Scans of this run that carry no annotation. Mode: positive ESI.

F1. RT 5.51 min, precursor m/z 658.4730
(126.025,54)
(127.032,79)
(185.098,995)
(186.105,370)
(187.102,61)
(230.097,254)
(393.314,48)
(528.371,53)
(596.424,149)
(597.427,66)
(614.435,999)
(615.439,406)
(616.437,129)
(640.413,74)

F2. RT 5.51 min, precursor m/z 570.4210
(123.038,160)
(154.087,221)
(219.172,241)
(227.038,253)
(229.174,237)
(242.007,150)
(247.181,483)
(289.194,220)
(296.118,227)
(307.205,999)
(308.198,155)
(312.288,199)
(318.056,178)
(337.277,211)
(343.242,169)
(385.178,172)
(399.263,229)
(418.269,482)
(440.150,269)
(440.309,187)
(483.339,812)
(485.211,165)
(510.252,207)
(526.287,168)

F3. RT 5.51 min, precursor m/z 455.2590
(107.087,7)
(213.127,6)
(225.125,6)
(253.189,8)
(259.131,6)
(271.211,8)
(281.152,6)
(282.033,6)
(325.229,6)
(347.212,18)
(353.178,5)
(383.228,15)
(409.211,67)
(410.210,9)
(410.231,7)
(419.259,6)
(421.267,12)
(423.293,6)
(436.258,7)
(437.270,16)
(438.282,6)
(439.273,13)
(440.344,12)
(455.254,999)

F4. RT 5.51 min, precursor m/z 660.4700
(126.024,47)
(127.032,111)
(185.098,999)
(186.104,599)
(187.094,148)
(187.108,98)
(188.100,62)
(230.095,223)
(231.099,93)
(232.086,72)
(393.318,99)
(528.369,147)
(597.429,145)
(598.418,69)
(598.441,54)
(614.434,160)
(615.439,945)
(616.440,510)
(617.440,128)
(641.421,41)

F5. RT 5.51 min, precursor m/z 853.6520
(225.161,40)
(236.148,348)
(424.165,47)
(432.225,41)
(478.197,176)
(480.368,351)
(498.379,999)
(499.349,46)
(499.384,219)
(500.378,73)
(596.081,48)
(650.473,40)
(722.452,106)
(723.452,68)
(739.476,513)
(740.475,159)
(776.327,72)
(810.534,64)
(811.540,64)

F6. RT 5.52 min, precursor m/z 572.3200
(154.088,221)
(157.105,154)
(247.184,459)
(289.194,281)
(307.203,999)
(308.204,329)
(313.118,181)
(314.201,229)
(326.174,154)
(335.170,168)
(343.237,149)
(399.260,197)
(414.217,158)
(418.278,164)
(423.264,469)
(424.269,186)
(449.244,304)
(480.292,165)
(483.326,625)
(483.346,581)
(484.338,255)
(501.331,311)
(506.261,149)
(527.328,248)
(540.226,221)
(555.339,182)
(556.326,182)
(570.403,227)

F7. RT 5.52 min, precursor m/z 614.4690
(126.025,66)
(185.097,999)
(186.101,52)
(187.066,43)
(327.171,43)
(397.174,46)
(411.331,40)
(525.305,48)
(596.332,60)
(599.496,96)

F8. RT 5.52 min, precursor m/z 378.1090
(145.100,246)
(147.031,427)
(159.116,239)
(197.130,234)
(278.144,343)
(279.218,446)
(282.081,517)
(302.205,229)
(308.054,529)
(321.056,392)
(322.082,319)
(332.135,431)
(334.143,252)
(335.142,393)
(335.171,365)
(336.127,283)
(336.171,999)
(337.166,251)
(337.202,316)
(350.136,301)
(359.170,855)
(360.182,285)

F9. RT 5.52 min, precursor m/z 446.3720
(86.095,97)
(128.107,372)
(130.122,280)
(184.080,92)
(188.128,498)
(236.149,430)
(251.143,81)
(346.109,84)
(350.344,115)
(368.330,130)
(368.353,642)
(369.355,234)
(372.347,131)
(380.353,171)
(386.362,838)
(392.341,102)
(400.286,104)
(410.361,155)
(414.227,147)
(428.330,164)
(428.370,999)
(429.282,90)
(429.317,103)
(429.345,83)
(429.377,197)
(431.256,107)

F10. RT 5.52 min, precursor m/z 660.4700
(97.028,41)
(107.087,48)
(127.042,57)
(185.099,471)
(186.103,305)
(187.095,190)
(188.102,76)
(230.097,90)
(231.103,52)
(232.089,47)
(245.226,84)
(263.236,132)
(337.273,999)
(338.264,65)
(338.279,152)
(365.269,51)
(393.318,43)
(445.300,71)
(448.231,42)
(481.316,102)
(528.372,118)
(597.425,78)
(615.439,536)
(616.436,301)
(617.436,72)
(630.258,42)
(642.395,54)
(645.422,57)
(660.467,104)

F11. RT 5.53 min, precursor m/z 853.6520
(72.086,42)
(220.139,76)
(236.147,153)
(303.133,41)
(305.110,52)
(375.205,57)
(440.196,49)
(478.201,130)
(480.356,186)
(480.375,251)
(481.377,90)
(483.235,77)
(498.380,999)
(499.380,336)
(500.383,75)
(513.236,53)
(545.120,51)
(565.210,41)
(635.206,51)
(687.255,41)
(722.442,149)
(723.428,52)
(739.475,507)
(740.475,72)
(811.546,49)

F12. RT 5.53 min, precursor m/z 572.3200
(232.133,364)
(237.061,370)
(247.182,370)
(253.191,325)
(296.107,319)
(297.098,306)
(303.171,319)
(307.205,657)
(335.176,298)
(337.162,325)
(358.123,300)
(405.161,300)
(415.193,653)
(418.267,444)
(421.249,296)
(423.262,999)
(424.275,377)
(449.246,323)
(483.334,629)
(506.260,298)
(513.349,324)
(525.201,483)
(553.319,657)
(557.284,316)

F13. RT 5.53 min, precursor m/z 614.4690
(87.039,142)
(164.129,184)
(185.098,428)
(200.162,176)
(201.168,184)
(298.151,185)
(333.184,147)
(349.178,144)
(355.127,161)
(389.102,195)
(397.171,999)
(421.313,194)
(554.273,177)
(556.385,165)
(568.276,226)
(571.207,287)
(597.347,153)
(598.249,142)
(598.312,156)
(598.391,147)

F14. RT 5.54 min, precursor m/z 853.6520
(159.114,67)
(189.169,44)
(236.137,45)
(236.150,216)
(360.196,87)
(365.652,85)
(369.352,46)
(441.381,44)
(457.221,49)
(480.375,226)
(498.380,999)
(499.367,189)
(499.387,180)
(500.389,63)
(605.170,45)
(613.356,42)
(722.454,99)
(723.454,47)
(739.472,462)
(740.484,143)
(810.538,170)
(837.336,44)
(853.642,47)

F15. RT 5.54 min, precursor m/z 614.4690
(171.066,606)
(177.164,256)
(185.100,442)
(190.130,260)
(216.110,344)
(221.999,301)
(243.029,315)
(284.090,301)
(364.121,274)
(397.176,414)
(412.082,253)
(467.258,260)
(498.247,305)
(505.288,253)
(570.246,476)
(586.277,315)
(587.319,473)
(596.214,999)
(596.439,285)
(596.527,631)
(597.315,533)
(614.464,869)

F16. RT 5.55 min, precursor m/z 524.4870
(98.058,74)
(154.122,57)
(166.086,48)
(182.154,999)
(183.156,78)
(315.172,64)
(326.306,149)
(507.292,83)
(507.455,130)

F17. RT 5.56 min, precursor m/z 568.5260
(200.165,999)
(201.166,98)
(352.322,136)
(550.497,85)

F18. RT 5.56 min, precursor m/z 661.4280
(81.072,80)
(95.088,72)
(115.040,199)
(119.085,75)
(135.117,85)
(147.115,97)
(161.138,77)
(175.152,70)
(201.067,108)
(232.094,121)
(245.227,134)
(247.196,67)
(248.091,173)
(263.236,104)
(289.149,70)
(337.274,999)
(338.141,67)
(338.274,110)
(339.288,162)
(360.106,69)
(372.272,74)
(395.334,75)
(418.290,67)
(418.386,81)
(528.373,230)
(528.399,85)
(531.243,117)
(617.193,91)
(630.396,70)
(646.380,108)

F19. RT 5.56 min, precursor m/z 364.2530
(158.081,200)
(307.258,150)
(318.279,999)
(319.284,331)
(320.292,217)
(321.281,211)
(336.290,273)
(348.289,601)
(349.294,143)

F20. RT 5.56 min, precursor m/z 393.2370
(131.082,186)
(147.116,268)
(161.129,157)
(173.097,405)
(175.116,117)
(213.124,123)
(227.110,132)
(249.160,116)
(251.168,115)
(253.195,999)
(298.140,124)
(308.056,422)
(308.096,154)
(309.066,138)
(319.330,139)
(322.159,131)
(351.166,183)
(376.109,272)
(376.125,260)
(376.154,191)
(376.304,118)
(377.120,153)
(379.297,426)
(379.315,123)

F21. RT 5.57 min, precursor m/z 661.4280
(86.099,257)
(127.041,290)
(211.138,313)
(263.245,310)
(268.101,435)
(334.958,324)
(337.259,392)
(337.281,999)
(338.276,311)
(339.188,297)
(366.243,530)
(374.126,314)
(375.127,263)
(419.127,355)
(443.212,301)
(448.135,375)
(453.061,393)
(482.312,309)
(555.323,293)
(594.270,271)
(603.324,278)
(607.400,929)
(614.184,808)
(642.414,287)
(643.436,282)
(646.301,278)
(659.474,305)

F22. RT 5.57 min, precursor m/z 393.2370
(133.099,182)
(145.101,206)
(157.103,182)
(173.095,721)
(175.112,291)
(214.086,181)
(250.994,209)
(252.193,206)
(253.197,451)
(267.168,178)
(308.058,999)
(349.156,260)
(351.159,178)
(353.174,391)
(355.190,192)
(355.264,222)
(365.285,249)
(376.125,826)
(376.155,297)
(377.121,303)
(377.186,161)
(377.284,308)
(378.127,360)
(379.285,229)

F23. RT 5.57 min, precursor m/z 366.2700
(95.087,158)
(116.106,212)
(123.119,191)
(128.069,123)
(172.097,236)
(255.125,129)
(262.249,231)
(264.268,139)
(282.276,199)
(283.260,144)
(302.266,121)
(307.264,444)
(308.258,409)
(308.278,139)
(316.213,412)
(320.293,359)
(322.199,147)
(327.231,125)
(333.180,128)
(336.290,391)
(337.288,227)
(340.312,443)
(348.290,999)
(349.292,313)

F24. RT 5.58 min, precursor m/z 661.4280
(86.098,126)
(186.104,102)
(268.059,298)
(275.056,113)
(291.084,145)
(298.282,179)
(304.012,113)
(337.273,119)
(346.059,171)
(353.187,103)
(360.107,297)
(364.073,146)
(371.172,160)
(373.166,137)
(373.190,152)
(374.115,119)
(374.136,151)
(402.069,131)
(405.249,112)
(442.139,144)
(444.406,202)
(542.388,150)
(577.147,97)
(580.245,114)
(607.383,155)
(617.358,127)
(644.372,140)
(646.365,105)
(661.435,999)

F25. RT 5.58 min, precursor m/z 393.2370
(173.096,629)
(175.109,156)
(187.103,266)
(187.116,153)
(195.115,126)
(221.102,163)
(243.188,131)
(251.182,310)
(253.193,494)
(269.182,127)
(308.060,999)
(308.092,174)
(320.146,142)
(333.156,179)
(351.165,376)
(352.175,139)
(353.171,465)
(354.187,146)
(355.212,309)
(376.116,552)
(376.153,370)
(376.210,211)
(376.237,139)
(377.121,209)
(377.151,208)
(377.274,195)
(377.313,201)
(378.137,387)

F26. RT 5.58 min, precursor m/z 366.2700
(105.073,286)
(131.085,268)
(237.080,319)
(250.105,310)
(302.283,341)
(307.261,372)
(308.253,838)
(308.267,745)
(316.212,772)
(320.298,941)
(326.155,302)
(336.293,654)
(340.322,673)
(341.312,283)
(348.291,999)
(349.187,345)
(349.294,421)

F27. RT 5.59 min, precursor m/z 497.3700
(144.102,45)
(236.150,999)
(237.153,131)
(478.353,663)
(479.356,338)
(480.364,84)
(497.368,766)

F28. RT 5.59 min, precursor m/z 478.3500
(144.102,67)
(337.274,570)
(338.277,134)
(434.363,28)
(462.368,40)
(478.353,999)

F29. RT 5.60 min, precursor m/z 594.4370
(253.190,48)
(535.332,999)
(536.334,303)
(536.357,75)
(537.325,60)
(576.400,50)

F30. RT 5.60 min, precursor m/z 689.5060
(371.174,225)
(372.185,95)
(373.188,999)
(374.193,188)
(375.185,370)
(376.183,56)

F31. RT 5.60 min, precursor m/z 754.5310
(86.092,69)
(86.099,98)
(134.060,221)
(152.070,70)
(184.073,999)
(185.063,54)
(185.079,84)
(243.097,43)
(280.265,54)
(545.351,57)
(754.532,49)

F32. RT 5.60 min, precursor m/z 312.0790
(145.101,275)
(180.090,399)
(185.939,204)
(187.936,194)
(193.093,287)
(197.132,231)
(198.132,242)
(211.104,268)
(212.064,283)
(213.939,620)
(213.954,251)
(215.957,395)
(229.205,429)
(231.064,999)
(233.028,214)
(235.112,291)
(239.143,415)
(266.102,325)
(269.183,249)
(271.977,240)
(273.157,204)
(285.161,201)
(293.197,258)
(295.207,204)
(312.083,285)

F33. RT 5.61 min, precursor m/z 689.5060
(70.063,44)
(248.093,49)
(269.161,67)
(303.161,48)
(360.049,58)
(371.174,158)
(372.185,66)
(373.149,48)
(373.188,999)
(374.194,195)
(375.186,444)
(502.343,46)

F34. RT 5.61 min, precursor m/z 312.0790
(162.101,394)
(167.062,827)
(168.100,999)
(180.094,519)
(195.055,411)
(196.130,497)
(197.035,394)
(197.133,406)
(213.945,690)
(215.957,584)
(217.942,527)
(217.960,491)
(231.059,517)
(237.127,545)
(241.092,681)
(243.894,448)
(251.141,430)
(268.176,993)
(271.165,593)
(273.147,348)
(273.184,525)
(275.175,376)
(283.135,375)
(284.135,351)
(293.189,660)

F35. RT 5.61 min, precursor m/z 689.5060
(115.074,113)
(184.076,143)
(245.129,77)
(248.089,166)
(268.112,88)
(269.160,103)
(329.109,71)
(353.167,75)
(371.161,94)
(373.162,108)
(373.190,999)
(374.190,131)
(375.168,172)
(375.188,558)
(388.275,87)
(465.223,91)
(478.370,77)
(517.182,78)
(546.862,86)
(560.351,87)
(577.378,83)
(657.347,90)
(671.372,86)
(672.403,85)
(673.351,182)
(674.342,90)
(689.496,361)

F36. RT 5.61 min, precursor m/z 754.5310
(86.095,108)
(134.060,102)
(184.073,999)
(280.272,47)

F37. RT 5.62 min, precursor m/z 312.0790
(129.061,383)
(155.086,387)
(161.096,429)
(168.018,259)
(171.122,288)
(175.120,341)
(175.145,403)
(213.056,419)
(215.140,292)
(215.953,357)
(221.128,259)
(223.110,253)
(235.149,317)
(237.168,317)
(238.106,381)
(249.162,259)
(251.173,298)
(253.031,304)
(253.158,398)
(255.137,346)
(268.179,705)
(269.203,389)
(271.077,295)
(272.088,250)
(275.174,306)
(284.130,389)
(293.191,999)
(293.230,307)
(294.199,620)
(294.211,783)

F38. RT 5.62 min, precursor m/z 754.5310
(86.097,59)
(184.074,999)
(185.077,53)
(280.266,57)
(754.527,69)

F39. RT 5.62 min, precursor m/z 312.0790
(120.047,302)
(145.100,325)
(159.124,286)
(186.138,411)
(211.147,323)
(215.957,431)
(227.146,389)
(228.037,290)
(234.135,321)
(235.142,313)
(241.154,321)
(249.167,396)
(251.183,864)
(253.161,465)
(255.115,313)
(265.070,313)
(266.156,372)
(268.183,859)
(269.189,999)
(277.206,327)
(282.110,312)
(285.159,290)
(293.191,639)
(294.201,447)
(295.110,321)

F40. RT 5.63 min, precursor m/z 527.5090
(184.170,999)
(185.173,133)
(326.305,110)
(508.483,49)
(509.473,99)

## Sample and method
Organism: Lecanicillium psalliotae
MS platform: Xevo TQ MS
Strain: H35
Medium: oats
Data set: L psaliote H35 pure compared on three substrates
